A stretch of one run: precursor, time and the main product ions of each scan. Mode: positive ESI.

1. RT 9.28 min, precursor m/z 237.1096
main peaks:
84.9595 174.9529 177.0890 190.9971 192.9641 204.9646 205.0119 206.9799 208.9594 222.9745

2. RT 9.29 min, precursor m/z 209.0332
other peaks:
98.9865 117.0001 120.9807 149.0121 177.0098 181.0070
main peaks:
84.9596 102.9701 144.9906 162.9993

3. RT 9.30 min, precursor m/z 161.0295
main peaks:
96.9375 114.9482 115.0144 127.0344 129.0302 132.9580 133.0249 146.9736 146.9935 159.0134

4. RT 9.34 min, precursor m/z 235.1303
other peaks:
84.9593 100.9909 119.0015 145.0169 190.9694 220.9813
main peaks:
163.0277 189.0439 207.0539 235.1301

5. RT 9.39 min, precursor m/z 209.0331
other peaks:
98.9866 100.9582 117.0005 120.9801 177.0096 181.0081
main peaks:
84.9596 102.9700 144.9905 162.9991

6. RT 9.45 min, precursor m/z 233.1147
other peaks:
84.9597 156.9906 171.0064 175.0012 187.0009 201.0190
main peaks:
189.0164 205.0087 219.0280 233.1163

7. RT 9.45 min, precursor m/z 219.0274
other peaks:
84.9595 156.9913 172.9856 189.0147 191.0607 203.1425
main peaks:
175.0011 187.0004 190.9944 205.0112

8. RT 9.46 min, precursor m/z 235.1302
main peaks:
100.9905 119.0015 145.0171 163.0272 179.1063 189.0426 203.1037 207.0541 220.9818 235.1300

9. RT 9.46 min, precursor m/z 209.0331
other peaks:
83.0492 98.9868 116.9999 120.9802 177.0087 181.0060
main peaks:
84.9596 102.9702 144.9906 162.9991

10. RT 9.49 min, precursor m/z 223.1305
other peaks:
149.9625 177.9951 191.0250
main peaks:
84.9594 145.9661 163.0291 163.9766 177.9638 191.1039 223.1326

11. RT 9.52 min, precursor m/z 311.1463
main peaks:
84.9596 123.0415 137.0579 165.0512 181.0833 232.9249 237.1082 251.1231 264.8745 293.1332

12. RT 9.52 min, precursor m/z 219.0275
other peaks:
84.9592 156.9915 178.0187 191.0606 203.1434
main peaks:
175.0011 187.0000 190.9939 205.0113 219.0272

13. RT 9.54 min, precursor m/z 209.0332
other peaks:
98.9866 117.0001 120.9806 149.0121 177.0119 181.0064
main peaks:
84.9596 102.9700 144.9906 162.9991

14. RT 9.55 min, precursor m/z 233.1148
other peaks:
84.9598 171.0077 172.9518 175.0024 186.9664 201.0185
main peaks:
189.0171 205.0097 219.0283 233.1149

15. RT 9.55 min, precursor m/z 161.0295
main peaks:
96.9377 114.9483 115.0145 127.0344 129.0301 132.9578 133.0246 146.9735 146.9935 159.0129

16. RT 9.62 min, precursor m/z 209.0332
other peaks:
98.9865 117.0001 120.9810 149.0118 177.0100 181.0063
main peaks:
84.9596 102.9701 144.9908 162.9994

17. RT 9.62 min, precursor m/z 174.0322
other peaks:
114.9640 117.9661 132.0806 145.9976 174.0316
main peaks:
98.9593 131.9815 159.0148 160.0140 161.0101

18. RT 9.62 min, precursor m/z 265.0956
main peaks:
84.9597 173.0481 191.0588 202.9848 209.0692 219.0554 220.0390 220.9951 232.9270 237.0636

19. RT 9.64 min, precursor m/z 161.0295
main peaks:
96.9375 114.9485 115.0145 127.0344 129.0302 132.9582 133.0247 146.9735 146.9935 159.0130

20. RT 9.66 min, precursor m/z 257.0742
main peaks:
84.9598 123.0418 144.9970 196.0571 200.9184 210.9505 214.9342 216.9129 242.9288 243.0706

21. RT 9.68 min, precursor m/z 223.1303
main peaks:
84.9594 145.9658 162.9969 163.0288 163.9765 177.9638 177.9947 191.0243 191.1042 223.1333

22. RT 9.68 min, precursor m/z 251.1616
other peaks:
207.9796 220.9946
main peaks:
98.9842 188.9694 191.0582 192.9646 205.0114 206.9796 218.9798 236.9912

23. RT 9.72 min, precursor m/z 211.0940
other peaks:
107.0852 123.0408 193.1188
main peaks:
80.9476 84.9595 132.9021 150.9687 151.1116 196.9983 211.0916

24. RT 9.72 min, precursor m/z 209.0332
other peaks:
98.9865 100.9580 102.9702 116.9970 177.0090 181.0089
main peaks:
84.9596 144.9899 162.9981

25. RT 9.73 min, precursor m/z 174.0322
other peaks:
114.9638 117.9658 131.9817 132.0809 145.9978 157.9982
main peaks:
98.9593 159.0146 160.0139 161.0102

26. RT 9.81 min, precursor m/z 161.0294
main peaks:
96.9377 113.0190 114.9481 115.0145 127.0345 129.0302 132.9581 133.0248 146.9738 159.0134

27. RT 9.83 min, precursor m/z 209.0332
other peaks:
98.9864 100.9580 117.0003 120.9806 177.0087 181.0081
main peaks:
84.9596 102.9702 144.9904 162.9987

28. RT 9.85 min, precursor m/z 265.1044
main peaks:
84.9595 190.9855 202.9848 220.9949 232.9265 232.9977 233.1148 237.9097 250.9395 251.0069

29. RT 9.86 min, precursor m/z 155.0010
other peaks:
60.0809 95.0080 106.9435 108.9590 123.0030 127.0345 140.9415
main peaks:
99.0032 113.0188 141.0134

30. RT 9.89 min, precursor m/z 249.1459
main peaks:
84.9596 192.9107 202.8953 203.0235 203.1027 204.9836 205.9843 220.9060 231.0995 235.0002

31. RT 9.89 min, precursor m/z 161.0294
main peaks:
96.9375 113.0190 114.9485 115.0145 127.0345 129.0302 132.9583 133.0249 146.9732 159.0130

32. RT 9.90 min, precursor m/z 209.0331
other peaks:
98.9865 117.0002 120.9803 149.0124 177.0084 181.0064
main peaks:
84.9596 102.9701 144.9905 162.9986

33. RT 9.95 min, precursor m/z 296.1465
other peaks:
84.9588 213.8834 219.8752 225.8866 250.8972 268.9086 281.9134
main peaks:
154.0471 165.0885 296.1459

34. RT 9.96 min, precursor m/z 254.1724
other peaks:
84.9594 98.9846 169.0854 228.9528 231.7866 240.0893
main peaks:
90.9764 198.9251 222.1461 240.9373

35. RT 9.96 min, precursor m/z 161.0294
main peaks:
96.9375 113.0188 114.9481 115.0144 127.0344 129.0302 132.9582 133.0250 146.9739 159.0128

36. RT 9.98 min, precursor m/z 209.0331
other peaks:
98.9863 117.0003 120.9804 149.0117 177.0071 181.0064
main peaks:
84.9596 102.9702 144.9903 162.9987

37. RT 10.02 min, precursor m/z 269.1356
other peaks:
123.0416 194.9044 195.0979 222.9000 222.9727 228.9062 254.9249
main peaks:
84.9598 240.9088 269.1352

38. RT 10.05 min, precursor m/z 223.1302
main peaks:
84.9595 90.9478 145.9663 163.0281 163.9761 177.9637 177.9944 191.0238 191.1030 223.1320

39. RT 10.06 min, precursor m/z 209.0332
other peaks:
98.9867 116.9975 120.9806 149.0111 177.0085 181.0057
main peaks:
84.9596 102.9702 144.9908 162.9991

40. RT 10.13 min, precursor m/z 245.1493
other peaks:
157.0969 219.9330
main peaks:
183.9119 199.9436 201.9224 203.9373 213.9592 217.9538 231.9693 245.1500

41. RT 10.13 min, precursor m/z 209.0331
other peaks:
98.9864 117.0006 120.9806 149.0119 177.0094 181.0064
main peaks:
84.9596 102.9701 144.9904 162.9989

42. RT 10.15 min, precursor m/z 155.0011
other peaks:
60.0809 95.0082 106.9434 108.9589 123.0031 140.9412
main peaks:
99.0032 113.0188 127.0344 141.0133

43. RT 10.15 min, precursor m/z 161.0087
main peaks:
96.9375 113.0186 114.9484 115.0144 127.0345 129.0301 132.9582 133.0248 146.9737 159.0132

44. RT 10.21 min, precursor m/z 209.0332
other peaks:
98.9866 117.0005 120.9810 149.0127 177.0097 181.0085
main peaks:
84.9597 102.9703 144.9904 162.9989

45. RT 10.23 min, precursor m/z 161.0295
main peaks:
96.9375 113.0188 114.9483 115.0144 127.0344 129.0302 132.9582 133.0248 146.9708 159.0129

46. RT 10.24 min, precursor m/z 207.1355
main peaks:
84.9596 98.9597 142.9495 146.9676 160.9596 164.9782 165.0078 178.9569 192.9672 207.1369

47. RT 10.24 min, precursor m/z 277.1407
other peaks:
84.9597 123.0414 165.0514 203.1055 236.0390 262.9291 263.0669
main peaks:
203.0645 235.0349 277.1410

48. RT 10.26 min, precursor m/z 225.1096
other peaks:
84.9596 132.9578 146.9676 150.9675 164.9769 193.1245
main peaks:
132.9021 178.9644 210.9501 225.1072

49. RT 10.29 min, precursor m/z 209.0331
other peaks:
98.9863 100.9587 116.9976 120.9810 144.9901 177.0102 181.0063
main peaks:
84.9596 102.9701 162.9976

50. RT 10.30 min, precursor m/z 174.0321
other peaks:
114.9639 117.9659 145.9978 174.0316
main peaks:
98.9593 131.9817 132.0807 159.0149 160.0138 161.0099

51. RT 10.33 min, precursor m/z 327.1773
other peaks:
121.0619 123.0415 197.0776 223.0929 313.1343
main peaks:
98.9841 137.0572 174.9919 295.1210 327.1805

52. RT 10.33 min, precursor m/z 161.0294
main peaks:
96.9374 113.0187 114.9483 115.0144 127.0345 129.0301 132.9585 133.0249 146.9737 159.0129

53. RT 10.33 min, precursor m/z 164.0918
main peaks:
72.9370 88.9682 90.9476 99.9349 104.9632 117.9457 119.0188 122.9738 132.9581 150.9686

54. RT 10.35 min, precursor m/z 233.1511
other peaks:
60.0809 84.9596 171.0055 172.9513 175.0016 189.0167 201.0174 205.0098
main peaks:
219.0276 233.1508

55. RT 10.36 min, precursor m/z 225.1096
other peaks:
90.9765 207.1373
main peaks:
84.9591 132.9026 132.9583 164.9778 178.9648 193.1213 210.9476 225.1072

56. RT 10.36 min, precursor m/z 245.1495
other peaks:
198.9880
main peaks:
157.0969 183.9118 199.9434 201.9224 203.9382 213.9585 217.9538 231.9690 245.1504

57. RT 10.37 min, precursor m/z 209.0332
other peaks:
98.9864 100.9585 117.0003 120.9808 177.0081 181.0065
main peaks:
84.9596 102.9701 144.9903 162.9990

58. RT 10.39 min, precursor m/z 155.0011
other peaks:
60.0809 90.9031 95.0082 106.9435 108.9591 123.0030
main peaks:
99.0032 113.0188 127.0344 141.0133

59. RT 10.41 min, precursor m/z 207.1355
main peaks:
84.9597 98.9592 142.9491 146.9677 160.9600 164.9773 165.0075 178.9572 192.9672 207.1368

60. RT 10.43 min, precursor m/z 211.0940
main peaks:
80.9480 84.9602 123.0430 132.9028 150.9696 153.0552 179.1047 181.0504 196.9984 211.0923

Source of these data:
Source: Mus musculus
Mass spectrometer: Q Exactive HF
Study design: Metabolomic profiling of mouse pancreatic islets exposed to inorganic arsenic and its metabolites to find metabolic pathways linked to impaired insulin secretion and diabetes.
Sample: material: pancreatic islets
Study: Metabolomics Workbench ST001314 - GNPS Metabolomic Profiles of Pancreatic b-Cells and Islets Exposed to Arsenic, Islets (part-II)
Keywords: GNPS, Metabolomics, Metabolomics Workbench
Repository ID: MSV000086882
